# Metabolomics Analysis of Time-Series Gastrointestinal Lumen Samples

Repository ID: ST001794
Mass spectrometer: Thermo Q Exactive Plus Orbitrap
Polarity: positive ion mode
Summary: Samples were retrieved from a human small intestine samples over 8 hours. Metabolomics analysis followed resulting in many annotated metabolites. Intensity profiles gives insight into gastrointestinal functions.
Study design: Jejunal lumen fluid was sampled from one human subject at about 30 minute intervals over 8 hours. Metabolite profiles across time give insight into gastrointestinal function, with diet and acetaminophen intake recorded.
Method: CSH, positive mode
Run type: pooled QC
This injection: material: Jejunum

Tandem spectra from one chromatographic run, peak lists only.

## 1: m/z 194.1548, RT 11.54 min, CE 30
(98.0603,1)
(135.0445,2)
(194.1547,100)

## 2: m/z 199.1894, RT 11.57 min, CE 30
(74.0966,1)
(199.1894,100)

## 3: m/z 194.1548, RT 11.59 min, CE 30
(98.0603,1)
(135.0449,2)
(194.1547,100)

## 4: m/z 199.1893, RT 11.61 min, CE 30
(74.0967,1)
(199.1895,100)

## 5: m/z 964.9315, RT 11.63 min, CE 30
(85.1015,9)
(102.1281,100)
(198.0620,2)

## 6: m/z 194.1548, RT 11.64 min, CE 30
(84.0445,1)
(98.0602,1)
(135.0444,2)
(194.1547,100)

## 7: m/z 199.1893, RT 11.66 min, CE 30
(74.0967,1)
(199.1895,100)

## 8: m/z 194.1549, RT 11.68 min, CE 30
(98.0602,1)
(135.0447,2)
(194.1548,100)

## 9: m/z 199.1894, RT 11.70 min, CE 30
(74.0967,1)
(83.0857,1)
(100.0759,1)
(199.1894,100)

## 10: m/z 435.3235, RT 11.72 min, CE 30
(111.9547,95)
(200.9568,94)
(209.0950,97)
(211.0086,100)

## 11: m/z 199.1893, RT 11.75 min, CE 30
(74.0967,1)
(83.0859,1)
(100.0758,1)
(111.1174,1)
(199.1895,100)

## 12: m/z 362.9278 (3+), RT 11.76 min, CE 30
(78.1733,1)
(90.9770,100)
(105.0732,1)
(109.5356,1)
(149.0236,2)
(158.9647,76)
(200.9578,2)
(226.9524,53)
(332.9301,1)
(517.6925,1)
(579.3793,1)
(590.1198,1)
(940.4400,1)

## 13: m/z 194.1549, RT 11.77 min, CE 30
(135.0450,2)
(194.1547,100)

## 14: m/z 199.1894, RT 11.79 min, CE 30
(74.0969,1)
(83.0857,1)
(199.1894,100)

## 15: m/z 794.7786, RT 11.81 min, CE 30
(71.0859,12)
(88.1124,100)

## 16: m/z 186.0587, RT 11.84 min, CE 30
(93.0577,1)
(106.0655,6)
(168.0480,2)
(186.0588,100)

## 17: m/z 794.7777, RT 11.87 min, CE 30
(71.0859,12)
(88.1124,100)

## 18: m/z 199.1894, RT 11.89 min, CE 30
(74.0965,1)
(83.0857,1)
(199.1895,100)

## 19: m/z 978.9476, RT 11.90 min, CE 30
(71.0859,2)
(88.1124,100)

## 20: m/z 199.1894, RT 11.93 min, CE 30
(74.0967,1)
(199.1895,100)

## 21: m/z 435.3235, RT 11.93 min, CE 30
(129.9931,93)
(141.8877,100)
(208.0333,100)
(208.1199,89)

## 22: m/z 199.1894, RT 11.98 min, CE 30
(74.0966,1)
(83.0857,1)
(199.1894,100)

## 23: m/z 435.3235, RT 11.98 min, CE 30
(156.0560,100)
(193.9247,83)
(323.7867,83)
(359.2512,92)

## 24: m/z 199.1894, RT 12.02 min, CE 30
(74.0966,1)
(100.0760,1)
(199.1894,100)

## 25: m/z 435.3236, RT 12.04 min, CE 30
(90.9772,100)
(152.8568,96)
(217.1437,92)
(312.2838,100)

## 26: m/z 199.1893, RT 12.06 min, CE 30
(74.0966,1)
(199.1894,100)

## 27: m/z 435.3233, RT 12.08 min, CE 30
(77.1780,82)
(90.6257,77)
(122.8432,77)
(126.2415,86)
(139.4829,83)
(151.6416,88)
(177.3006,79)
(202.5421,100)
(227.7970,81)

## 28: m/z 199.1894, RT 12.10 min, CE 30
(74.0967,1)
(83.0858,1)
(199.1895,100)

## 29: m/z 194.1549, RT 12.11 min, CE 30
(98.0601,1)
(194.1548,100)

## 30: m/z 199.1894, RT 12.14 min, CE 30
(74.0968,1)
(100.0759,1)
(199.1895,100)

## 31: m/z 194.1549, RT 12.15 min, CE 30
(98.0603,1)
(194.1548,100)

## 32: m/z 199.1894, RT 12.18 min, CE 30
(74.0965,1)
(83.0860,1)
(199.1894,100)

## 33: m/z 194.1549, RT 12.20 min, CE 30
(98.0603,1)
(194.1548,100)

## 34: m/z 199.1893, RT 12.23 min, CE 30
(74.0965,1)
(80.9480,1)
(199.1894,100)

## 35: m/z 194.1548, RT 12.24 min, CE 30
(98.0604,1)
(194.1547,100)

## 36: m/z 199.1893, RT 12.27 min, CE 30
(74.0966,1)
(83.0858,1)
(199.1894,100)

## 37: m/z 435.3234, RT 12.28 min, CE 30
(91.2654,100)
(161.7088,91)
(353.7216,95)

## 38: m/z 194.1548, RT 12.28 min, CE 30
(98.0603,1)
(194.1547,100)

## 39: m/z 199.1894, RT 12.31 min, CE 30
(74.0966,1)
(80.9481,1)
(111.1170,1)
(199.1895,100)

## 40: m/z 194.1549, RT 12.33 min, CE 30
(98.0602,1)
(194.1548,100)
